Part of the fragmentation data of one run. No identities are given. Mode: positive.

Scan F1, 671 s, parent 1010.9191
INTENSE (> 30 %): 1010.905. MODERATE (5–30 %): 599.503 / 713.641 / 993.873. FAINT (≤ 5 %): 369.351 / 370.355 / 625.513 / 627.519 / 687.623 / 689.654 / 711.623 / 715.665 / 975.894.

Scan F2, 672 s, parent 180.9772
INTENSE (> 30 %): 61.067 / 98.975 / 103.112 / 121.123 / 121.962 / 139.968 / 180.980. MODERATE (5–30 %): 55.059 / 77.042 / 79.057 / 79.076 / 103.954 / 121.099 / 123.044 / 140.002 / 164.138. FAINT (≤ 5 %): 56.968 / 135.077.

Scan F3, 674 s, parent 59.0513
INTENSE (> 30 %): 59.065. MODERATE (5–30 %): 59.052. FAINT (≤ 5 %): 59.335.

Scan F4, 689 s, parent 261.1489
INTENSE (> 30 %): 98.977 / 141.006 / 159.048. MODERATE (5–30 %): 88.120 / 99.979 / 140.002 / 159.000 / 159.035 / 159.993 / 177.006 / 178.011 / 180.989 / 201.054 / 244.206. FAINT (≤ 5 %): 71.953 / 160.031 / 177.045 / 205.126.

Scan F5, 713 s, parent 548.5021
INTENSE (> 30 %): 149.061 / 419.354 / 475.413 / 531.405 / 548.499. MODERATE (5–30 %): 102.131 / 107.050 / 163.112 / 167.072 / 219.172 / 468.387 / 475.457 / 489.252 / 531.474. FAINT (≤ 5 %): 88.112 / 105.000 / 121.064 / 205.125 / 291.191 / 345.209 / 419.395 / 488.225 / 507.255.

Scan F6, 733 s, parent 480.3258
INTENSE (> 30 %): 88.113 / 89.117. MODERATE (5–30 %): 90.119 / 445.368 / 463.373. FAINT (≤ 5 %): 102.129 / 223.064 / 281.056 / 372.964 / 427.358 / 463.119 / 463.385.

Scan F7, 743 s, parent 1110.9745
INTENSE (> 30 %): 1093.945 / 1110.969. MODERATE (5–30 %): 369.352 / 429.372 / 663.571 / 1075.940.

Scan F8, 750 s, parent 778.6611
INTENSE (> 30 %): 743.621 / 761.628 / 778.657. MODERATE (5–30 %): 221.047 / 237.042 / 473.327 / 479.303 / 491.339 / 725.614. FAINT (≤ 5 %): 116.144 / 209.012 / 239.058 / 253.039 / 461.288 / 489.325 / 507.340 / 731.587.

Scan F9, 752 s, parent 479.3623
INTENSE (> 30 %): 88.113. MODERATE (5–30 %): 89.117.

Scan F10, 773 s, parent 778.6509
INTENSE (> 30 %): 743.620 / 778.655. MODERATE (5–30 %): 221.048 / 237.042 / 473.328 / 479.303 / 491.336 / 725.615 / 761.627. FAINT (≤ 5 %): 116.144 / 209.012 / 239.058 / 253.038 / 461.293 / 489.324 / 507.340 / 731.585.

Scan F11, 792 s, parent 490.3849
INTENSE (> 30 %): 100.113 / 371.240 / 490.388. MODERATE (5–30 %): 88.114 / 455.338 / 473.301. FAINT (≤ 5 %): 83.086 / 102.128 / 342.013.

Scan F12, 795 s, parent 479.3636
INTENSE (> 30 %): 88.113. MODERATE (5–30 %): 89.117.

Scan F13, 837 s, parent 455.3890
INTENSE (> 30 %): 414.268. MODERATE (5–30 %): 88.113 / 413.265 / 455.385. FAINT (≤ 5 %): 102.128 / 394.980 / 395.136 / 438.349.

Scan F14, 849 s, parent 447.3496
INTENSE (> 30 %): 149.023 / 333.298 / 447.345. MODERATE (5–30 %): 141.163 / 167.035 / 263.018 / 282.959 / 307.193 / 327.002 / 350.324 / 365.135 / 387.124 / 387.198 / 406.316. FAINT (≤ 5 %): 71.087 / 89.060 / 102.128 / 151.098 / 309.002 / 361.006 / 387.025.

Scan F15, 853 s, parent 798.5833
INTENSE (> 30 %): 391.284. MODERATE (5–30 %): 149.023 / 167.033 / 279.159 / 798.587. FAINT (≤ 5 %): 113.133 / 261.149 / 408.313.

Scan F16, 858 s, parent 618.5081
INTENSE (> 30 %): 618.513. MODERATE (5–30 %): 88.113 / 228.270 / 413.269 / 577.337. FAINT (≤ 5 %): 102.129 / 531.411 / 601.424.

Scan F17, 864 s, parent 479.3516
INTENSE (> 30 %): 88.113. MODERATE (5–30 %): 89.117.

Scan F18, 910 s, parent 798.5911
INTENSE (> 30 %): 391.283. MODERATE (5–30 %): 149.023 / 167.034 / 279.159. FAINT (≤ 5 %): 113.134 / 261.149 / 408.308.

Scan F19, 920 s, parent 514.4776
INTENSE (> 30 %): 88.114 / 514.482. MODERATE (5–30 %): 413.259. FAINT (≤ 5 %): 100.113 / 102.130 / 240.947.

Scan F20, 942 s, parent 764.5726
INTENSE (> 30 %): 764.571. MODERATE (5–30 %): 102.129 / 579.533. FAINT (≤ 5 %): 88.119 / 413.273.

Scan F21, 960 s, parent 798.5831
INTENSE (> 30 %): 391.283. MODERATE (5–30 %): 149.023 / 167.033 / 279.158 / 798.583. FAINT (≤ 5 %): 261.148 / 408.311.

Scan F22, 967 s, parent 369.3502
INTENSE (> 30 %): 266.979 / 369.350. MODERATE (5–30 %): 135.116 / 147.115 / 161.133 / 164.954 / 182.963 / 192.959 / 311.124 / 327.076. FAINT (≤ 5 %): 88.113 / 95.086 / 102.128 / 109.104 / 119.085 / 121.102 / 175.146 / 178.956 / 204.946 / 249.040 / 309.053 / 334.282 / 351.210 / 352.289.

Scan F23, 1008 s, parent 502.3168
INTENSE (> 30 %): 88.114 / 502.316. MODERATE (5–30 %): 369.351 / 414.935 / 467.405 / 485.340. FAINT (≤ 5 %): 102.129 / 133.087 / 359.209 / 441.974 / 485.364.

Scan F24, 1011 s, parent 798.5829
INTENSE (> 30 %): 391.283. MODERATE (5–30 %): 149.023 / 167.033 / 279.158 / 798.584. FAINT (≤ 5 %): 113.133 / 261.148 / 408.307.

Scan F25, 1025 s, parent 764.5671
INTENSE (> 30 %): 764.572. MODERATE (5–30 %): 102.129 / 579.534. FAINT (≤ 5 %): 88.112 / 184.072.

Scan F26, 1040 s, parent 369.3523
INTENSE (> 30 %): 266.979 / 369.350. MODERATE (5–30 %): 161.131 / 164.954 / 182.963 / 192.960 / 352.249. FAINT (≤ 5 %): 88.111 / 102.130 / 133.100 / 135.114 / 135.123 / 147.117 / 149.132 / 178.961 / 221.005 / 311.124 / 327.076.

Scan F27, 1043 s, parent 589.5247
INTENSE (> 30 %): 59.063 / 413.259 / 470.348. MODERATE (5–30 %): 102.131 / 413.279 / 529.153.

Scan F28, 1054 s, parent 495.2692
INTENSE (> 30 %): 413.265. MODERATE (5–30 %): 301.141 / 495.272. FAINT (≤ 5 %): 102.129.

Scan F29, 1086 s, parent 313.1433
INTENSE (> 30 %): 91.056 / 149.023 / 205.085 / 313.147. MODERATE (5–30 %): 192.880 / 250.957 / 294.962 / 295.232 / 296.236. FAINT (≤ 5 %): 65.038 / 119.085 / 210.925.

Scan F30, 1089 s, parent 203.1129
INTENSE (> 30 %): 83.000 / 101.009 / 143.019 / 143.056. MODERATE (5–30 %): 111.003 / 119.020 / 123.079 / 142.929 / 161.033 / 161.068 / 161.096 / 161.969 / 173.104 / 186.034 / 186.115 / 188.129 / 203.114. FAINT (≤ 5 %): 98.978 / 105.069 / 125.016 / 131.049 / 143.088 / 151.075 / 162.068 / 168.099 / 168.111 / 185.051 / 185.128.

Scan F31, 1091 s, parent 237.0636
INTENSE (> 30 %): 98.976 / 158.996. MODERATE (5–30 %): 116.968 / 116.986 / 159.032 / 177.007 / 177.044 / 195.035 / 219.054. FAINT (≤ 5 %): 54.989 / 56.967 / 88.114 / 117.022 / 177.083 / 219.017 / 219.092.

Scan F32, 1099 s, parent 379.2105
INTENSE (> 30 %): 214.953. MODERATE (5–30 %): 149.023 / 154.933 / 172.940 / 232.961 / 256.963 / 257.002 / 258.948 / 258.971 / 261.151 / 274.973 / 275.015 / 276.956. FAINT (≤ 5 %): 55.058 / 98.973 / 101.056 / 112.924 / 113.133 / 125.004 / 196.936 / 256.890 / 258.934 / 300.998 / 318.995 / 319.147.

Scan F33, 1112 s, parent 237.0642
INTENSE (> 30 %): 98.976 / 158.997. MODERATE (5–30 %): 116.967 / 116.986 / 159.031 / 177.005 / 177.041 / 195.036 / 219.016 / 219.052. FAINT (≤ 5 %): 54.987 / 56.967 / 71.953 / 88.113 / 117.021 / 157.053 / 159.069 / 175.064 / 177.068 / 219.084.

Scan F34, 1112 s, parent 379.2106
INTENSE (> 30 %): 214.954 / 232.964. MODERATE (5–30 %): 149.022 / 154.934 / 172.944 / 256.963 / 256.998 / 258.954 / 258.970 / 261.145 / 274.981 / 275.010 / 276.972 / 318.961 / 319.001 / 319.156. FAINT (≤ 5 %): 98.975 / 112.923 / 196.939 / 198.962 / 215.002 / 228.990 / 250.086 / 257.971 / 260.950 / 276.956 / 292.899 / 337.038.

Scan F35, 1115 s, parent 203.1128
INTENSE (> 30 %): 82.999 / 101.009 / 143.055. MODERATE (5–30 %): 102.011 / 111.003 / 119.018 / 125.027 / 143.020 / 161.029 / 161.067 / 186.116 / 203.110. FAINT (≤ 5 %): 101.951 / 142.079 / 161.969 / 168.106 / 173.113 / 185.079 / 185.132.

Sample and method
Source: Rattus norvegicus
Sample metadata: feeding state: Fast; genotype: high capacity runner; time: 52 weeks of diet; material: plasma; treatment: ad libitum feeding; method: reversed phase LC-QTOF
Dataset: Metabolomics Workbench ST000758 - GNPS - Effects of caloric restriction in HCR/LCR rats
